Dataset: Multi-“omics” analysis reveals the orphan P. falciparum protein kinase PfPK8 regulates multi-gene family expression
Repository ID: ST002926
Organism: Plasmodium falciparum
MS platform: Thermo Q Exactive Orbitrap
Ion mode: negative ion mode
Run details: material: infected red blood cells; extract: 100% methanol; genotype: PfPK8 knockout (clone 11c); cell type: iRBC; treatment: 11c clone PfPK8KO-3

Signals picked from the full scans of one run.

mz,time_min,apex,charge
255.197,3.21,4.5e4,-
112.972,3.24,5.5e4,-
112.979,3.28,1.4e5,-
227.177,3.33,5.1e4,-
255.262,3.34,4.7e4,-
490.307,3.44,4.9e4,-
1033.748,3.49,8.5e4,-
1038.783,3.50,6.0e4,-
957.715,3.50,5.2e4,-
112.979,3.52,1.7e5,-
1008.736,3.52,9.7e4,-
987.755,3.52,8.1e4,-
112.999,3.52,7.4e4,-
1036.768,3.52,5.9e4,-
982.720,3.52,5.5e4,-
1015.786,3.52,5.4e4,-
1006.720,3.52,4.5e4,-
1034.752,3.54,5.0e4,-
85.947,3.57,1.5e5,-
112.994,3.58,2.2e5,-
747.660,3.58,1.9e5,-
112.974,3.58,1.0e5,-
86.286,3.58,9.1e4,-
778.560,3.60,1.3e5,-
473.250,3.60,9.9e4,-
85.276,3.60,4.7e4,-
819.519,3.62,4.0e5,1
85.503,3.62,3.8e5,-
765.471,3.62,3.7e5,1
88.393,3.62,2.3e5,-
85.614,3.62,1.9e5,-
817.502,3.62,1.7e5,1
85.724,3.62,1.6e5,-
85.278,3.62,1.4e5,-
735.510,3.62,1.3e5,-
88.505,3.62,1.1e5,-
88.617,3.62,1.0e5,-
120.067,3.62,9.7e4,-
87.394,3.62,7.5e4,-
185.105,3.62,6.3e4,-
88.169,3.62,6.0e4,-
88.502,3.62,4.5e4,-
86.062,3.63,3.7e5,-
791.486,3.63,3.1e5,1
85.838,3.63,2.6e5,-
112.977,3.63,2.5e5,-
731.488,3.63,2.4e5,-
85.947,3.63,2.1e5,-
489.276,3.63,1.9e5,-
90.059,3.63,1.5e5,-
463.264,3.63,1.4e5,-
473.282,3.63,1.3e5,-
85.500,3.63,1.1e5,-
86.059,3.65,1.2e5,-
95.953,3.65,7.2e4,-
466.308,3.66,1.9e5,-
742.476,3.66,1.2e5,-
460.297,3.68,3.4e5,2
87.394,3.68,2.9e5,-
459.289,3.68,2.9e5,2
717.473,3.68,1.8e5,-
349.242,3.68,1.7e5,-
739.006,3.68,1.7e5,-
755.487,3.68,1.5e5,-
88.390,3.68,7.3e4,-
474.256,3.69,1.5e5,-
92.727,3.69,1.5e5,-
475.264,3.69,8.3e4,-
86.286,3.69,7.3e4,-
359.229,3.69,6.9e4,-
774.388,3.69,6.0e4,-
781.497,3.71,2.9e5,-
723.495,3.71,2.8e5,-
721.490,3.71,2.7e5,-
725.497,3.71,2.4e5,1
1039.794,3.71,2.0e5,-
402.745,3.71,2.0e5,2
1035.763,3.71,1.9e5,-
741.473,3.71,1.9e5,-
698.484,3.71,1.9e5,-
85.614,3.71,1.6e5,-
89.837,3.71,1.5e5,-
92.951,3.71,1.2e5,-
981.716,3.71,1.2e5,-
671.466,3.73,4.2e5,1
90.061,3.73,3.7e5,-
1037.779,3.73,2.4e5,-
86.174,3.73,2.3e5,-
90.172,3.73,1.9e5,-
461.249,3.73,1.5e5,-
96.065,3.73,1.0e5,-
95.506,3.73,7.7e4,-
751.523,3.73,5.8e4,-
780.482,3.74,4.0e5,-
909.552,3.74,3.8e5,1
695.466,3.74,2.4e5,1
881.518,3.74,2.3e5,-
87.506,3.74,2.0e5,-
92.840,3.74,2.0e5,-
802.560,3.74,1.8e5,-
732.489,3.74,1.7e5,-
1033.748,3.74,7.7e4,-
86.946,3.74,5.6e4,-
832.510,3.76,4.4e5,-
858.523,3.76,4.1e5,-
849.549,3.76,3.9e5,1
87.394,3.76,3.9e5,-
426.968,3.76,3.4e5,-
394.772,3.76,2.7e5,-
1010.753,3.76,2.6e5,-
645.450,3.76,2.5e5,-
724.492,3.76,2.4e5,-
984.737,3.76,2.2e5,-
647.466,3.76,2.2e5,-
378.745,3.76,2.1e5,-
1007.732,3.76,1.8e5,-
669.451,3.76,1.7e5,-
847.534,3.76,1.7e5,-
446.281,3.76,1.6e5,-
725.997,3.76,1.5e5,2
92.951,3.76,1.5e5,-
311.150,3.76,9.6e4,-
87.281,3.76,9.1e4,-
722.486,3.76,8.1e4,-
92.837,3.76,7.3e4,-
98.173,3.76,5.8e4,-
93.063,3.76,5.6e4,-
807.503,3.77,4.4e5,-
831.503,3.77,4.0e5,-
986.751,3.77,3.9e5,-
697.482,3.77,3.7e5,-
298.156,3.77,3.4e5,-
112.977,3.77,2.6e5,-
888.568,3.77,2.3e5,1
87.170,3.77,2.3e5,-
855.503,3.77,2.3e5,-
87.729,3.77,1.5e5,-
699.496,3.79,4.2e5,1
386.760,3.79,1.9e5,-
1040.798,3.79,1.7e5,1
737.996,3.79,1.4e5,-
92.728,3.79,1.4e5,-
87.169,3.79,8.1e4,-
95.842,3.79,7.1e4,-
95.727,3.79,6.1e4,-
390.745,3.80,4.4e5,-
1009.748,3.80,3.7e5,-
90.173,3.80,2.1e5,-
309.174,3.80,1.1e5,-
450.257,3.80,8.6e4,-
1038.780,3.80,8.1e4,-
418.270,3.82,4.1e5,1
316.059,3.82,3.9e5,-
983.733,3.82,3.6e5,-
309.280,3.82,2.9e5,-
87.618,3.82,2.9e5,-
95.730,3.82,1.9e5,-
856.510,3.82,1.8e5,-
223.040,3.82,1.0e5,-
250.144,3.82,9.3e4,-
257.151,3.82,8.4e4,-
98.397,3.82,6.5e4,-
505.052,3.83,3.1e5,-
87.730,3.83,1.3e5,-
357.014,3.85,2.8e5,-
95.954,3.85,2.7e5,-
331.264,3.85,2.1e5,-
297.280,3.86,4.0e5,-
380.255,3.86,3.8e5,-
701.512,3.86,3.0e5,-
391.247,3.86,2.7e5,-
327.233,3.86,2.7e5,-
96.066,3.86,1.2e5,-
999.765,3.86,7.5e4,-
112.994,3.88,2.7e5,-
307.264,3.88,2.4e5,-
248.080,3.90,4.3e5,-
295.264,3.90,3.7e5,-
301.218,3.90,3.7e5,1
367.285,3.90,9.4e4,-
397.296,3.90,7.4e4,-
313.238,3.91,3.5e5,-
355.249,3.91,2.3e5,-
311.099,3.91,1.7e5,-
506.053,3.91,1.5e5,1
311.259,3.91,1.5e5,-
300.045,3.93,3.0e5,-
304.236,3.93,2.7e5,-
894.588,3.93,1.6e5,-
353.270,3.93,1.4e5,-
383.280,3.93,1.3e5,-
383.316,3.93,6.0e4,-
497.289,3.94,2.2e5,-
285.222,3.94,2.1e5,-
251.096,3.94,2.1e5,-
89.043,3.94,1.8e5,-
507.273,3.94,1.5e5,-
225.008,3.94,1.5e5,-
325.239,3.96,1.9e5,-
763.514,3.96,1.8e5,-
